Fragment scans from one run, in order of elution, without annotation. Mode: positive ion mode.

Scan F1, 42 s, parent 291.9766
(268.9603, 999)
(250.9503, 173)
(90.9772, 155)
(251.9209, 86)
(156.0627, 69)
(224.9349, 53)
(250.9279, 46)
(156.0149, 41)
(76.9289, 31)

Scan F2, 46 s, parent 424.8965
(90.9771, 999)
(220.9342, 848)
(288.9213, 533)
(289.0400, 108)
(106.9509, 94)
(158.9639, 65)
(311.0031, 28)
(174.9385, 20)

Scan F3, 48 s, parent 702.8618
(226.9514, 999)
(158.9639, 506)
(90.9771, 399)
(362.9255, 226)
(430.9140, 60)
(246.9444, 49)
(294.9384, 40)
(80.9483, 28)
(202.9921, 27)
(601.6654, 23)
(86.9309, 21)
(437.8256, 21)
(299.7592, 20)
(532.8795, 20)

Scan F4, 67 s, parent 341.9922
(177.0634, 999)
(301.0065, 158)
(229.0224, 124)
(176.0559, 49)
(273.0120, 47)
(255.0008, 43)
(313.9960, 41)
(164.0932, 38)
(306.3660, 34)
(228.0201, 33)
(92.0476, 31)
(111.0676, 29)
(300.0029, 29)
(291.0220, 26)
(84.0770, 26)
(227.0065, 25)
(83.0732, 24)
(112.0719, 23)
(195.0740, 23)
(196.0221, 23)

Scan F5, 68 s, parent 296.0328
(229.0269, 999)
(273.0166, 902)
(211.0163, 529)
(255.0059, 508)
(227.0113, 397)
(245.0217, 236)
(200.0821, 231)
(264.0800, 86)
(150.0772, 77)
(125.0710, 76)
(164.0909, 57)
(226.8937, 54)
(208.8831, 47)
(197.0003, 38)
(272.8366, 37)
(172.0867, 37)
(97.0763, 31)
(145.0757, 30)
(141.9950, 25)
(224.9952, 23)
(163.0861, 23)
(90.9773, 22)
(153.0657, 22)

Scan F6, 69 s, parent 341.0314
(300.0037, 999)
(228.0191, 610)
(253.9981, 340)
(83.0735, 313)
(272.0083, 264)
(153.0656, 183)
(111.0683, 169)
(226.0042, 149)
(290.0192, 138)
(211.9875, 131)
(274.0250, 113)
(125.0713, 102)
(318.0146, 102)
(256.0132, 77)
(260.0089, 69)
(82.9454, 63)
(255.9775, 61)
(229.9987, 58)
(241.9990, 57)
(186.9923, 53)
(273.0163, 47)
(215.9467, 45)
(156.9823, 45)
(169.9896, 43)
(323.1326, 40)
(97.0761, 38)
(154.0740, 38)
(171.9694, 38)
(210.0095, 38)
(143.0022, 36)
(306.3698, 35)
(90.9482, 34)
(99.9484, 34)
(186.0086, 33)
(185.9721, 31)
(213.9675, 30)

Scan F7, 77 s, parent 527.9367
(497.9453, 999)
(499.9416, 616)
(405.9703, 240)
(387.9601, 180)
(339.9491, 142)
(321.9378, 99)
(451.9586, 79)
(306.3722, 79)
(313.9495, 61)
(323.9326, 57)
(257.9204, 57)
(159.0231, 54)
(390.9422, 53)
(341.9453, 45)
(369.9502, 45)
(479.9362, 43)
(306.3418, 37)
(372.9305, 36)
(214.9334, 35)
(407.9646, 35)
(257.9436, 32)
(247.9543, 31)
(144.0972, 29)
(502.7964, 27)
(133.8278, 25)

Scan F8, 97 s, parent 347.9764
(202.0461, 999)
(201.0383, 425)
(289.9710, 345)
(347.9766, 299)
(302.9787, 219)
(98.9847, 168)
(307.9810, 147)
(275.9921, 134)
(283.8731, 125)
(306.3714, 105)
(203.0542, 98)
(90.9772, 94)
(159.0401, 83)
(306.3407, 66)
(274.9836, 66)
(255.8805, 60)
(253.8797, 57)
(292.9953, 40)
(176.9892, 35)
(306.9706, 34)
(172.0152, 32)
(137.8842, 31)

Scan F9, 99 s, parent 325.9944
(180.0641, 999)
(297.9992, 363)
(164.0928, 123)
(256.9969, 114)
(238.9856, 60)
(254.0097, 55)
(226.9988, 50)
(308.1790, 49)
(124.0508, 47)
(155.0689, 46)
(306.3676, 43)
(265.9733, 42)
(285.9996, 35)
(179.0566, 32)
(137.0583, 26)
(279.9884, 26)
(90.9770, 25)
(183.0091, 21)
(278.9815, 20)

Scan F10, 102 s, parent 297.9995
(136.0618, 999)
(297.9993, 246)
(256.9962, 99)
(90.9771, 91)
(238.9861, 57)
(265.9745, 47)
(229.9057, 41)
(226.9985, 35)
(285.9998, 34)
(254.0104, 31)
(267.9877, 28)
(97.0289, 24)
(234.9911, 23)
(152.0570, 22)
(122.0712, 20)

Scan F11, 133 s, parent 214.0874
(214.0870, 999)
(150.0889, 607)
(149.9405, 112)
(128.9510, 110)
(146.9616, 72)
(172.9773, 59)
(131.9297, 55)
(149.9607, 45)
(136.0738, 38)
(105.9351, 21)
(167.9714, 20)
(84.9601, 19)
(90.9034, 18)
(142.9666, 17)
(151.0969, 15)
(94.9822, 15)
(119.9513, 15)
(94.0269, 12)

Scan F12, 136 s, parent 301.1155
(301.1148, 999)
(123.0792, 811)
(260.1192, 627)
(185.9721, 574)
(172.0539, 406)
(203.9825, 382)
(259.1160, 171)
(278.0561, 122)
(254.8898, 112)
(236.8770, 86)
(226.8932, 83)
(227.1092, 65)
(98.9399, 62)

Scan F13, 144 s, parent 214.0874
(214.0871, 999)
(150.0889, 582)
(149.9405, 110)
(128.9508, 97)
(172.9776, 81)
(131.9300, 73)
(146.9613, 42)
(84.9604, 30)
(149.9606, 29)
(171.0908, 26)
(151.0969, 24)
(136.0732, 24)
(90.9040, 21)
(155.0268, 17)
(192.9997, 16)
(82.9266, 14)

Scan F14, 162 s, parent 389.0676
(276.0189, 999)
(212.9592, 832)
(230.9698, 763)
(304.0137, 545)
(258.0081, 347)
(184.9644, 188)
(202.9746, 140)
(325.1191, 138)
(168.9689, 72)
(158.0184, 55)
(253.9852, 32)
(322.0241, 28)
(99.9483, 27)
(227.1378, 27)
(306.3810, 27)
(189.9921, 25)
(230.0136, 25)
(345.0410, 24)

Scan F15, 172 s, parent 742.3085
(341.0793, 999)
(340.0714, 824)
(353.0792, 387)
(299.0688, 137)
(366.0869, 117)
(352.0705, 85)
(358.0828, 75)
(396.1345, 56)
(516.1752, 54)
(370.0796, 50)
(185.9608, 49)
(230.0246, 46)
(371.0911, 39)
(173.9610, 38)
(296.0099, 35)
(402.0729, 32)
(368.0665, 32)
(359.0896, 27)
(506.1827, 27)
(401.1016, 23)
(381.0995, 21)

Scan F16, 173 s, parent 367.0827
(344.0662, 999)
(326.0555, 685)
(282.0294, 381)
(312.0397, 183)
(283.0010, 133)
(227.9825, 121)
(286.0243, 91)
(298.0602, 90)
(267.0060, 80)
(211.9863, 77)
(300.0399, 71)
(297.0525, 59)
(255.0058, 53)
(367.0824, 41)
(241.9986, 40)
(285.0156, 39)
(268.0501, 38)
(243.9769, 33)
(239.9819, 31)
(254.0345, 31)
(225.9659, 27)
(269.9922, 25)
(303.0639, 25)
(280.0501, 24)
(256.0500, 24)
(226.9748, 24)
(301.0107, 23)
(214.0029, 23)
(264.0198, 23)
(198.9790, 22)
(255.0414, 22)
(283.0361, 21)

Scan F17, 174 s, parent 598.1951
(269.9930, 999)
(372.0609, 918)
(344.0660, 371)
(524.1944, 291)
(326.0565, 266)
(225.9670, 188)
(241.9980, 186)
(288.0034, 182)
(298.0610, 167)
(506.1782, 160)
(570.1982, 148)
(301.0119, 91)
(312.0393, 88)
(226.0041, 83)
(283.0013, 74)
(390.0718, 71)
(299.0680, 69)
(226.9747, 68)
(542.2021, 57)
(243.9772, 56)
(463.1266, 55)
(307.1661, 51)
(297.0524, 51)
(450.1174, 45)
(280.0513, 45)
(294.0302, 41)
(308.1649, 37)
(282.0301, 32)
(362.0774, 31)
(209.0063, 30)
(244.0154, 30)
(93.0679, 29)
(376.6507, 28)
(300.0411, 28)
(187.2088, 27)
(140.0703, 27)

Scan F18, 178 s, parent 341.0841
(318.0670, 999)
(274.0407, 689)
(256.0300, 401)
(293.1493, 340)
(259.0168, 102)
(130.0648, 100)
(182.0810, 98)
(213.9844, 72)
(312.0409, 62)
(122.0719, 62)
(241.0077, 55)
(243.9967, 53)
(211.9888, 50)
(286.0256, 47)
(181.0981, 45)
(254.0344, 45)
(227.9835, 45)
(255.0062, 44)
(225.9874, 43)
(300.0591, 40)
(231.9947, 40)
(316.0707, 40)
(173.1080, 39)
(159.0919, 38)
(161.1080, 36)
(298.0604, 33)
(241.9990, 31)
(139.0977, 30)
(181.0763, 30)
(271.0548, 30)
(297.0583, 29)
(263.1420, 27)
(199.9677, 25)
(282.0311, 24)
(107.9513, 23)
(268.0171, 22)

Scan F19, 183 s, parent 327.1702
(327.1700, 999)
(98.9846, 752)
(159.1042, 483)
(174.9919, 175)
(136.0757, 100)
(312.1462, 57)
(259.1151, 43)
(168.0654, 37)
(107.0491, 29)
(193.0797, 27)
(158.0968, 24)
(267.1482, 24)
(140.0704, 21)
(250.9997, 20)
(160.1116, 19)
(221.0915, 18)
(167.0929, 17)
(204.1020, 17)
(172.1116, 15)

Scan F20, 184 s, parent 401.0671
(378.0506, 999)
(314.0345, 994)
(360.0400, 788)
(316.0139, 327)
(318.0293, 303)
(332.0453, 297)
(286.0394, 271)
(304.0504, 136)
(288.0194, 108)
(289.0266, 105)
(240.9906, 99)
(165.9710, 84)
(179.9866, 77)
(239.9822, 67)
(304.0148, 65)
(317.0215, 62)
(276.0184, 59)
(401.0679, 55)
(285.0323, 52)
(290.0347, 51)
(268.9849, 50)
(231.0351, 49)
(336.0398, 47)
(258.0446, 45)
(300.0180, 41)
(331.0363, 32)
(274.0388, 31)
(303.0410, 30)
(320.0450, 29)
(338.0544, 29)
(334.0231, 28)
(183.9812, 28)
(271.0141, 28)
(225.9661, 24)
(243.9781, 23)
(302.0072, 23)

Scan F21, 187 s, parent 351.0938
(283.1049, 999)
(90.9771, 573)
(305.0869, 453)
(214.0322, 44)
(306.0455, 30)

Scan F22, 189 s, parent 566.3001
(261.1228, 999)
(120.0805, 129)
(306.1799, 113)
(223.7315, 62)
(122.4104, 61)
(78.6841, 57)
(107.2613, 56)
(79.4599, 48)

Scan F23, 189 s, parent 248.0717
(248.0715, 999)
(184.0731, 695)
(230.1190, 195)
(185.0807, 184)
(134.0270, 167)
(166.1225, 163)
(202.0705, 120)
(230.0638, 44)
(123.0802, 44)
(184.1341, 35)
(123.1172, 31)
(127.0864, 31)
(96.0445, 30)
(205.0530, 29)
(90.9344, 28)
(95.0859, 28)
(136.9419, 27)
(81.0703, 24)

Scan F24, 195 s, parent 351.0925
(90.9771, 999)
(283.1050, 880)
(305.0870, 322)
(201.9795, 96)
(321.1919, 56)
(173.9847, 51)
(122.0714, 29)
(305.0325, 28)
(333.1830, 23)

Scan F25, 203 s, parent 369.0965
(253.9983, 999)
(341.0904, 178)
(328.0713, 156)
(90.9771, 117)
(221.0484, 114)
(210.0088, 112)
(305.0695, 110)
(201.0070, 99)
(272.0089, 95)
(346.0821, 82)
(179.0379, 78)
(226.0036, 73)
(323.0803, 72)
(219.0176, 71)
(98.9756, 53)
(228.0188, 49)
(267.0062, 46)
(177.0073, 45)
(263.0586, 43)
(285.0157, 42)
(158.9962, 42)
(175.0862, 40)
(310.0612, 37)
(359.1009, 30)
(143.0018, 28)
(282.0653, 24)
(158.9640, 22)
(140.9862, 21)
(197.0485, 21)
(116.9857, 20)
(161.0122, 20)

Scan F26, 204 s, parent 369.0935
(253.9984, 999)
(341.0906, 221)
(305.0693, 170)
(328.0711, 162)
(221.0487, 149)
(90.9771, 133)
(323.0802, 133)
(201.0071, 125)
(210.0087, 118)
(219.0176, 107)
(272.0087, 101)
(179.0379, 100)
(175.0865, 97)
(226.0038, 94)
(98.9757, 74)
(346.0818, 72)
(177.0073, 70)
(158.9966, 57)
(267.0066, 51)
(239.0847, 48)
(228.0188, 44)
(143.0016, 40)
(233.0488, 38)
(197.0486, 38)
(359.1007, 36)
(310.0606, 30)
(158.9641, 28)
(285.0166, 26)
(207.0331, 24)
(140.9860, 24)
(116.9862, 24)
(263.0586, 24)
(182.9963, 23)
(122.0715, 22)
(183.0762, 21)
(153.0659, 21)

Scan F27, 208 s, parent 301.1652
(180.1130, 999)
(301.1646, 351)
(152.1182, 96)
(283.1050, 91)
(199.0900, 56)
(112.0760, 48)
(105.0338, 47)
(90.9771, 47)
(200.0738, 38)
(94.0656, 34)
(213.1596, 33)
(217.1007, 26)
(260.1261, 24)
(172.1082, 21)
(122.0602, 21)

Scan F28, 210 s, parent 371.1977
(371.1970, 999)
(237.1385, 254)
(307.1988, 172)
(308.1964, 41)
(154.0738, 29)
(348.0780, 18)
(90.9771, 14)
(253.9978, 13)
(306.2834, 12)
(306.2555, 12)
(190.0868, 12)
(91.0546, 12)
(224.1405, 11)
(265.9981, 10)
(265.1148, 9)
(246.0103, 9)
(216.1045, 8)
(272.9958, 7)
(180.0635, 7)
(250.1405, 7)

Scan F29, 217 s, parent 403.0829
(173.1198, 999)
(201.1148, 783)
(344.0450, 518)
(362.0560, 491)
(271.0007, 457)
(252.9906, 399)
(104.0625, 292)
(380.0659, 254)
(90.9771, 248)
(267.1107, 248)
(164.0261, 222)
(243.0066, 220)
(224.9953, 217)
(301.0394, 183)
(224.0472, 141)
(206.0360, 135)
(191.9874, 133)
(316.0517, 121)
(330.0300, 107)
(172.1121, 87)
(200.1066, 80)
(181.0057, 78)
(270.0438, 76)
(209.0012, 70)
(298.0403, 69)
(179.9875, 64)
(178.0417, 62)
(211.9882, 62)
(165.9714, 55)
(169.9896, 54)
(261.0449, 54)
(226.0030, 44)
(403.0835, 43)
(197.0004, 43)
(199.0162, 42)
(282.1432, 41)

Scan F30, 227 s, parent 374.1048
(306.1210, 999)
(328.1045, 162)
(287.0842, 104)
(240.1117, 75)
(173.0713, 59)
(90.9772, 58)
(172.0428, 53)
(174.0748, 52)
(198.0379, 34)
(98.9844, 34)
(213.0682, 30)
(313.0708, 27)
(188.0528, 26)
(112.0762, 22)
(270.0685, 21)
(203.0641, 20)
(197.0708, 20)

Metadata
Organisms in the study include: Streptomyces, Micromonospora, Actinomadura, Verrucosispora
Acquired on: Q Exactive
Time: 7 days
Medium: medium A1
Material: bacterial culture crude extract
Strain: PTE-061
Method: Q Exactive, C18, positive mode
Extract: ethyl acetate
Title: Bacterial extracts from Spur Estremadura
